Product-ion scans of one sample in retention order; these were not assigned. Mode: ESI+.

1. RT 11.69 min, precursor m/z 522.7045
Product m/z	I(rel)
270.3194	999
520.5829	772
226.9526	522
487.2707	483
455.3076	472
519.8163	455
441.2921	378
519.2947	372
442.3040	350
276.9512	339
320.8661	322
200.1005	300
332.1001	272
151.9927	267
374.9047	261
388.8622	261
483.3214	261
235.0454	250

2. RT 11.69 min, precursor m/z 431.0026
Product m/z	I(rel)
226.9505	999
158.9619	183
429.3152	158
294.9415	124
365.1143	75
345.1418	70
335.2550	67
388.2162	62
349.1864	59
222.1437	58
428.2379	58
227.9523	57
385.2268	55
429.2313	54
383.3000	53
149.0414	51
397.7260	51
311.2684	50

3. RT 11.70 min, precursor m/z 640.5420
Product m/z	I(rel)
637.5401	999
226.9516	544
638.5432	490
566.8868	375
228.9688	320
637.4034	295
170.0928	275
401.9491	275
311.2962	265
314.2913	245
375.2246	245
507.2901	220
553.2982	220
270.9802	215
184.8868	210
333.9774	210
635.7088	210
184.9788	205

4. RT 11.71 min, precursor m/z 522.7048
Product m/z	I(rel)
388.8452	999
455.3086	856
520.5776	651
520.3358	614
182.8930	583
216.9229	478
270.3159	472
430.8984	441
229.2071	422
184.8862	397
320.9513	379
503.3080	366
425.8043	341
441.3002	341
456.8366	335
493.7405	335
312.3229	329
444.3134	323

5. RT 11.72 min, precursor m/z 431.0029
Product m/z	I(rel)
226.9510	999
158.9635	167
415.2531	133
429.3199	102
156.9561	90
428.6833	75
297.0060	69
320.8742	69
429.2190	66
294.9429	65
119.0831	63
391.3792	63
149.0246	62
316.8898	62
360.1436	62
129.9852	61
390.3564	57
429.2537	57

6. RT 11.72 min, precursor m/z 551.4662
Product m/z	I(rel)
549.4839	999
481.2639	876
464.5106	780
326.0762	739
283.3358	725
246.1685	712
341.1725	712
241.2699	684
527.4343	684
548.5756	684
210.9972	671
482.2664	671
239.1389	657
271.0789	657
480.4392	657
425.2296	616
296.3190	602
271.1641	589

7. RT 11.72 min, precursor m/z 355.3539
Product m/z	I(rel)
309.1051	999
353.2631	961
178.0655	941
226.9533	922
315.1494	865
333.1021	865
296.2950	769
353.3077	769
163.0721	749
283.1717	749
323.1938	711
133.0658	672

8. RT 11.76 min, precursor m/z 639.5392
Product m/z	I(rel)
637.5332	999
226.9496	565
637.3914	371
639.5446	348
430.9160	281
569.3075	273
570.3773	262
568.8956	254
183.1022	217
431.9214	213
296.3211	210
243.1671	206
636.5600	198
570.3196	195
199.0991	191
586.3018	187
129.9892	183
283.2642	183

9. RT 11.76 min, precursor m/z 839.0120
Product m/z	I(rel)
226.9503	999
566.8904	271
430.9067	221
702.8704	205
362.9275	186
770.8596	180
771.4808	177
634.8708	166
158.9623	153
227.9516	122
772.4908	107
388.8465	101
635.8875	101
568.8982	96
465.2121	85
498.8937	85
94.0925	84
226.9943	82

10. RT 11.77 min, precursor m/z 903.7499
Product m/z	I(rel)
226.9493	999
770.8481	311
294.9333	253
634.8701	243
702.8612	241
362.9261	205
498.8992	175
158.9689	160
566.8826	156
430.9151	155
731.5615	138
635.8774	120
902.1352	114
881.9333	112
901.6266	112
456.8384	104
265.9677	100
530.3652	96

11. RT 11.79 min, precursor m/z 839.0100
Product m/z	I(rel)
226.9514	999
566.8918	359
702.8602	328
634.8854	237
430.9122	235
158.9644	209
498.9014	207
771.4861	139
294.0005	108
773.4788	104
772.5030	100
173.0843	95
469.9203	95
261.2233	93
247.2179	73
490.3142	73
422.3898	70
635.8934	69

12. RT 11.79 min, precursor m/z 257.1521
Product m/z	I(rel)
209.0818	999
181.9653	908
173.1135	886
255.1805	886
257.1526	863
182.0861	840

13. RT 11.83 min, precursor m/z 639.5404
Product m/z	I(rel)
637.5365	999
226.9454	890
283.2616	490
553.3101	321
122.0962	309
158.9658	279
637.4117	279
639.5480	226
430.9247	204
637.7995	200
336.9387	196
284.2629	192
504.3252	192
636.6643	192
636.9304	192
265.9640	189
442.2077	185
482.2435	181

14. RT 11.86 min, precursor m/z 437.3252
Product m/z	I(rel)
435.2813	999
165.0084	674
304.9776	614
434.2765	614
197.9695	578
305.1603	578
434.2450	578
235.0572	541
417.2608	541
155.0668	529
172.1253	529
242.2777	529
300.9877	529
320.8615	529
184.8864	517
383.2058	517
207.9899	481
261.1203	469

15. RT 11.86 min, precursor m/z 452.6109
Product m/z	I(rel)
413.2669	999
254.2849	916
419.2699	901
450.3364	749
450.1273	680
162.1227	652
369.8970	652
149.0265	611
394.2173	597
415.3365	583
449.2791	583
273.0965	569
450.7523	555
286.2629	541
323.0283	541
449.3762	541
187.0351	527
409.9688	527

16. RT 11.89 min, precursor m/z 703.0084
Product m/z	I(rel)
226.9515	999
430.9140	626
158.9632	352
498.8936	344
362.9266	312
566.8912	276
294.9446	202
431.9268	190
701.3899	164
700.3913	141
432.9171	135
451.0317	133
617.4577	131
265.9666	126
700.5516	114
307.9562	110
501.9395	107
320.8615	105

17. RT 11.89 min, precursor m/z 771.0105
Product m/z	I(rel)
226.9500	999
430.9185	616
158.9633	472
566.8815	463
498.9024	430
634.8806	350
362.9247	290
702.8727	266
228.9597	219
363.9198	177
499.9088	177
750.5263	153
298.9548	142
769.4735	142
469.9257	135
232.9026	128
270.9801	124
265.9603	120

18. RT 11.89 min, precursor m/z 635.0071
Product m/z	I(rel)
226.9504	999
362.9251	671
158.9635	612
430.9109	456
569.3110	238
498.9018	205
633.4147	189
633.4577	167
566.8800	116
570.3293	116
187.0438	110
232.1046	102
431.9281	100
463.8538	100
158.0221	98
335.1237	96
618.4365	96
121.0954	92

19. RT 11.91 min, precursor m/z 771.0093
Product m/z	I(rel)
226.9501	999
498.8979	725
158.9626	364
362.9249	339
566.8909	190
430.9099	156
227.9539	154
702.8747	125
227.0003	116
634.8749	104
162.0110	101
469.9264	99
567.8956	94
252.1252	92
303.0205	80
499.9050	80
637.8760	80
725.4445	80

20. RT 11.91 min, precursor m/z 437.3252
Product m/z	I(rel)
167.0311	999
158.0892	980
320.8536	904
407.1048	867
434.7536	867
368.3941	848
435.2028	848
158.9585	810
184.8883	791
265.9522	791
226.9462	754
402.2415	754
434.2650	754
435.2389	754
406.7114	697
434.2167	697
371.1490	678
435.2899	641

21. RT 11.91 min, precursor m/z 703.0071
Product m/z	I(rel)
226.9504	999
430.9129	557
158.9618	294
362.9298	244
566.8932	146
432.9146	125
495.2693	108
699.6721	103
294.9364	100
498.8972	98
701.3945	88
227.9504	85
427.2654	77
159.9682	74
276.0801	74
156.0742	72
242.9283	69
333.9619	69

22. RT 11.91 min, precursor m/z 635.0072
Product m/z	I(rel)
362.9264	999
226.9509	763
430.9121	459
158.9647	325
633.4058	311
498.9020	225
294.9322	181
633.4443	175
633.1008	169
617.4268	152
569.3038	150
401.9303	142
255.0625	125
632.1059	123
159.9692	111
291.2279	108
155.0666	102
445.1927	100

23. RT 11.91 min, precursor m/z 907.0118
Product m/z	I(rel)
226.9499	999
362.9236	449
702.8658	320
770.8521	310
903.5685	294
634.8743	268
904.5735	258
566.8889	213
158.9607	146
294.9340	144
838.8264	140
430.9098	135
498.8942	118
204.7909	112
703.9140	105
771.8261	101
577.2599	99
359.8740	95

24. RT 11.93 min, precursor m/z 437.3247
Product m/z	I(rel)
435.2198	999
320.8557	771
435.2722	692
165.0181	613
434.2750	613
315.1138	515
123.1044	475
283.0961	475
242.2738	455
346.1424	435
321.1274	425
179.0960	416
184.8873	416
184.9209	416
369.2263	406
434.7091	406
226.9534	386
309.0311	376

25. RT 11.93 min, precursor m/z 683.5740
Product m/z	I(rel)
681.5622	999
681.3805	666
285.3167	655
226.9520	593
430.9141	583
263.1231	541
619.1487	531
189.0840	510
320.8672	489
453.2423	489
517.8737	489
681.4363	489
227.9511	479
545.4727	479
297.2734	458
559.6351	458
127.0408	447
227.2457	447

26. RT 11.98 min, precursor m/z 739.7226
Product m/z	I(rel)
609.4351	999
158.9628	466
301.1255	450
226.9490	378
610.4360	261
469.9213	256
362.9233	234
197.0780	213
525.3759	208
597.4404	187
401.9356	181
441.2809	181
526.3782	179
241.1112	173
294.9535	165
497.3392	165
737.5018	160
587.7287	152

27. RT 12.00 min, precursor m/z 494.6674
Product m/z	I(rel)
226.9508	999
362.9269	262
294.9373	132
158.9626	121
455.3149	93
430.8951	92
270.3190	87
224.1372	78
176.9750	62
389.8670	62
378.8278	57
453.7701	57
243.2941	56
90.9783	55
423.2562	55
470.5098	55
255.9784	53
363.7759	51

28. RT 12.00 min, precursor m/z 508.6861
Product m/z	I(rel)
441.2939	999
506.3387	786
492.4850	770
226.9491	712
442.2919	647
437.2357	500
439.1433	483
383.2011	475
438.2629	467
271.0840	442
411.2299	442
233.9811	418
304.9857	418
469.3495	409
469.3165	401
254.2829	393
174.9400	385
270.3160	385

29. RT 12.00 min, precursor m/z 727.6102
Product m/z	I(rel)
725.5873	999
226.9530	630
686.4156	587
657.3597	466
252.8792	442
362.9202	424
255.8797	369
657.3954	363
725.4435	363
430.9499	327
320.8683	321
206.9920	315
158.9627	303
265.9650	297
681.6336	285
197.9831	279
388.8384	279
605.9078	279

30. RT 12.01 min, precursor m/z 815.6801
Product m/z	I(rel)
226.9494	999
339.9957	448
252.8839	379
311.1374	358
243.9370	351
676.8472	331
339.9700	324
292.2045	317
383.0843	317
466.2208	317
431.9064	310
200.9422	289
294.9353	289
469.9273	289
542.7537	289
339.0241	282
406.9508	282
483.2626	276

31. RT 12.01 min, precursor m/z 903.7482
Product m/z	I(rel)
226.9510	999
634.8742	430
362.9240	403
430.9118	383
770.8461	314
158.9621	261
662.2969	153
702.8668	134
294.9344	122
877.8630	122
838.8409	120
477.2552	116
498.8954	114
476.2492	112
744.3442	110
442.3128	108
636.8859	108
354.8035	105

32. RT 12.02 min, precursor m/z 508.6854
Product m/z	I(rel)
441.2984	999
469.3340	835
438.2354	734
506.5671	679
265.9680	609
375.2052	609
439.1522	585
381.2013	492
506.2982	476
318.8013	468
442.3195	429
171.0621	406
213.0656	398
471.8159	398
256.3073	383
285.3518	375
200.9542	367
223.0253	367

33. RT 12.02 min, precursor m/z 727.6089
Product m/z	I(rel)
226.9515	999
725.5878	969
558.8663	457
685.4305	433
313.2479	349
727.6011	307
459.8174	301
311.0753	295
387.0566	289
704.9970	289
373.2229	283
391.1857	283
122.0905	277
280.1291	277
659.4810	277
256.0875	271
313.3113	271
338.1869	271

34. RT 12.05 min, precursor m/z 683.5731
Product m/z	I(rel)
681.5649	999
226.9472	445
683.5728	445
158.9702	365
315.1865	348
526.7944	342
362.9259	297
135.0262	291
329.0506	291
624.9488	280
626.9450	280
498.9113	268
681.3821	263
282.3149	251
555.2459	251
679.9493	245
304.0304	240
611.3642	240

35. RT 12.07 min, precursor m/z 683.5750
Product m/z	I(rel)
681.5532	999
226.9495	589
681.4401	536
130.1617	404
346.3357	370
670.1862	331
291.9327	311
293.0761	311
331.1750	311
491.2610	304
218.0722	285
388.9563	285
599.4261	278
184.8862	271
284.8436	271
669.1821	271
680.5625	271
681.3382	271

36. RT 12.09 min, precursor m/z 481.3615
Product m/z	I(rel)
441.2943	999
479.2920	758
479.2632	656
226.9425	503
253.1404	445
236.9858	372
129.9859	357
348.0041	350
127.1488	328
437.3474	328
140.0826	321
347.1657	321
464.5300	314
210.0378	306
443.3139	306
213.0069	299
227.9486	299
371.1989	299

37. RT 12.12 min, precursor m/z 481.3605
Product m/z	I(rel)
441.2947	999
479.2515	319
226.9514	277
217.1096	244
442.3013	244
242.9221	231
479.0222	227
478.2634	214
479.2959	214
348.0228	202
362.9173	197
371.1645	193
383.7431	193
226.9734	185
465.3797	181
459.3086	176
293.1648	160
93.0666	155

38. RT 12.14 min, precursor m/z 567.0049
Product m/z	I(rel)
362.9256	999
226.9504	888
430.9145	575
294.9381	305
158.9628	251
432.9123	152
262.2501	137
564.6044	129
565.3671	126
458.9369	117
295.9407	107
546.5147	105
363.9307	101
565.3296	97
129.9945	92
227.9531	92
265.9598	92
527.9296	92

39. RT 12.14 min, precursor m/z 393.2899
Product m/z	I(rel)
391.1540	999
256.2573	888
325.0619	832
92.0556	795
139.1138	777
226.9460	777
274.8678	777
158.9637	758
261.0971	740
378.3979	722
256.9565	703
315.1548	703
390.2205	703
257.1000	685
381.4035	685
333.2419	666
391.1861	666
391.2958	666

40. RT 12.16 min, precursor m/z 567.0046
Product m/z	I(rel)
226.9504	999
362.9259	727
430.9158	381
294.9391	261
158.9633	258
227.9549	134
565.3267	122
284.2935	111
431.9048	97
363.9259	86
498.8935	76
565.3639	76
546.5394	70
564.6102	70
221.1509	65
331.1791	65
112.0946	63
265.9612	61

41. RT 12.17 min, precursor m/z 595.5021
Product m/z	I(rel)
525.2860	999
593.5037	963
226.9503	443
362.9258	366
550.5918	348
331.1841	334
593.3753	334
415.2554	285
213.1146	280
158.9617	276
282.3127	253
157.9968	249
200.9623	249
430.9200	249
529.3217	244
394.1857	240
465.5603	240
174.0782	226

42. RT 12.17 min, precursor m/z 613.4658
Product m/z	I(rel)
611.3901	999
355.0608	636
343.8596	581
268.9984	500
578.5952	500
430.9425	482
549.4785	472
331.1429	463
226.9505	445
201.0977	427
122.0980	418
611.3335	418
282.3109	409
256.9603	400
526.2315	400
527.9308	400
578.8585	400
610.5606	400

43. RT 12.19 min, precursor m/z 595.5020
Product m/z	I(rel)
593.5073	999
226.9486	531
362.9223	486
430.9178	385
525.2780	361
158.9606	277
456.8402	277
595.5032	277
265.9613	225
593.3755	222
275.0829	205
298.2976	194
401.9347	194
255.2948	184
592.6367	173
593.2656	173
197.9778	170
249.0701	170

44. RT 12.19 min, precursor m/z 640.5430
Product m/z	I(rel)
637.5364	999
638.5340	585
569.3068	428
447.8899	341
283.2639	331
362.9297	313
419.2914	290
311.2987	285
294.9290	272
626.9035	267
404.9601	230
497.2925	230
150.1264	221
229.0708	221
637.3754	221
371.1570	216
108.0793	207
167.1418	207

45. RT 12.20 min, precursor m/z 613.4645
Product m/z	I(rel)
122.0913	999
611.3315	987
205.0475	687
558.5548	662
417.0535	637
383.1901	624
123.1026	612
158.9612	612
571.3144	599
609.4945	587
386.3359	574
226.9561	562
610.3375	562
355.0777	549
359.0557	549
430.9218	549
534.5577	549
610.6003	549

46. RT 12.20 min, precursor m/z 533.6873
Product m/z	I(rel)
265.9654	999
226.9510	797
531.3509	645
284.2952	626
247.1708	367
455.3083	354
531.5794	354
149.0411	341
530.8379	341
530.8038	329
165.0084	322
254.2785	316
296.9486	316
469.9276	310
158.9634	297
227.9516	297
367.1887	297
243.9312	291

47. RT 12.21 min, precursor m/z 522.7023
Product m/z	I(rel)
520.5779	999
184.8855	567
270.3173	533
284.2971	402
395.2177	286
489.8651	286
271.3146	257
226.9524	252
268.2922	247
377.2543	247
488.2897	242
135.0976	233
458.9482	233
371.2264	228
408.7935	228
325.0737	223
384.1805	223
484.9626	223

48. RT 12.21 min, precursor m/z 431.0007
Product m/z	I(rel)
226.9500	999
429.3086	214
158.9619	176
429.3350	131
294.9351	125
311.2911	102
362.9246	84
90.9975	74
362.6809	70
149.0412	67
228.9565	58
428.7275	56
123.1137	54
227.9460	50
428.2950	48
428.3733	47
252.8624	44
428.2415	44

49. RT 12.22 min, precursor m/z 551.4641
Product m/z	I(rel)
549.4863	999
254.2855	575
265.9592	561
464.5223	539
483.2639	503
268.2942	453
243.1769	431
273.1198	410
508.2804	388
456.7713	381
158.9689	374
201.0753	367
441.2851	359
214.1210	352
266.2741	352
230.1081	345
240.2843	338
242.2872	338

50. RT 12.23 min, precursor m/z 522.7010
Product m/z	I(rel)
270.3141	999
456.8331	843
442.2978	712
320.8600	677
226.9520	617
520.5709	608
441.2874	564
455.2674	564
485.2835	469
465.5244	452
271.3188	426
385.2478	426
447.3690	400
206.0986	391
456.9778	391
511.3380	391
507.4400	382
133.0754	374

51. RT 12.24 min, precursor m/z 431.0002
Product m/z	I(rel)
226.9500	999
429.3235	171
158.9624	164
429.1718	117
227.9471	106
362.9237	90
159.9773	68
385.1815	61
429.2362	61
129.9833	57
177.1034	57
85.9711	56
429.2723	56
416.2518	54
244.9655	52
215.0431	50
265.9638	50
266.1553	50

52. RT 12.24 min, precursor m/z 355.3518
Product m/z	I(rel)
227.1398	999
288.9270	999
187.0556	851
353.2833	851
314.1867	796
341.1881	796
119.0725	777
216.9176	758
285.0606	740
287.1878	703
143.1094	666

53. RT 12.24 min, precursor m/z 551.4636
Product m/z	I(rel)
481.2566	999
549.4818	822
158.9641	491
486.3200	453
548.3489	381
254.2876	348
496.5356	276
155.0702	270
257.2713	270
242.9299	265
490.5284	265
209.0398	259
268.3119	259
350.9451	259
310.1263	254
226.9522	248
548.8476	248
487.2814	243

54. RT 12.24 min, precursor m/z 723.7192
Product m/z	I(rel)
721.5536	999
226.9510	372
685.4227	198
719.8184	135
265.9671	133
186.1179	131
685.4720	127
435.2640	125
320.8808	121
686.4485	106
430.9258	98
486.9126	98
256.9108	86
421.8944	86
228.9517	84
252.8733	84
652.8323	80
721.4656	80

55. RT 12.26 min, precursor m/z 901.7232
Product m/z	I(rel)
591.2585	999
226.9494	594
883.5385	529
531.2431	467
884.5422	461
592.2592	419
362.9244	319
852.5081	249
824.5211	246
559.2252	242
853.5187	207
851.5157	205
886.5535	189
532.2433	154
459.2037	146
702.8620	144
770.8452	142
823.5104	142

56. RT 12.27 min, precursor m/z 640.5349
Product m/z	I(rel)
637.5300	999
638.5449	575
569.3175	553
158.9663	356
570.3222	356
226.9510	322
351.9535	296
636.0798	296
287.1517	287
406.4268	257
607.8862	257
283.2578	253
243.1143	227
301.2321	227
120.0629	223
371.1682	223
520.5845	223
553.3056	219

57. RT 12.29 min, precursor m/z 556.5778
Product m/z	I(rel)
554.3549	999
554.5464	823
352.0956	749
516.5151	734
524.5720	734
554.7485	734
231.0922	720
294.7919	705
269.0664	690
537.5253	690
255.2796	676
469.2386	676
283.3175	661
285.2533	661
138.1082	646
283.2707	646
256.3189	617
517.2423	617

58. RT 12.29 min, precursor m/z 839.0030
Product m/z	I(rel)
226.9520	999
430.9127	390
566.8892	390
158.9635	371
702.8575	270
362.9307	238
634.8864	141
771.4738	115
703.8741	110
294.9396	95
770.8514	92
673.9387	85
159.9729	84
772.4943	84
432.9095	80
375.2083	79
137.1324	77
271.1167	77

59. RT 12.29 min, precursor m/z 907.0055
Product m/z	I(rel)
226.9508	999
591.2573	482
903.5560	439
158.9647	357
362.9248	310
902.5620	289
634.8754	280
904.5658	279
592.2624	241
531.2381	240
498.8985	221
770.8461	168
294.9439	147
702.8617	143
703.8674	136
838.8459	120
825.5474	113
430.9112	111

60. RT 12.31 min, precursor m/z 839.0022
Product m/z	I(rel)
226.9505	999
430.9118	448
566.8904	383
702.8653	370
158.9641	290
265.9579	216
362.9263	197
771.4824	188
498.8987	177
227.9536	172
634.8699	166
363.9358	158
567.8859	154
770.8552	131
772.8884	129
294.9368	112
496.8614	106
537.9092	106

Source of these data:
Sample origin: Cyanobacteria
Mass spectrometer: maXis
Study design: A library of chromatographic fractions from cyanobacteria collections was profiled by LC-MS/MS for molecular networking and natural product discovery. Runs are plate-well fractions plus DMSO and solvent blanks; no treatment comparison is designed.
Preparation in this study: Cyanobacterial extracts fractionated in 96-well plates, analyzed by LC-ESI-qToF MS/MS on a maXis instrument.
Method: LC-ESI-qToF MS/MS, maXis
Dataset: Cyanobacteria
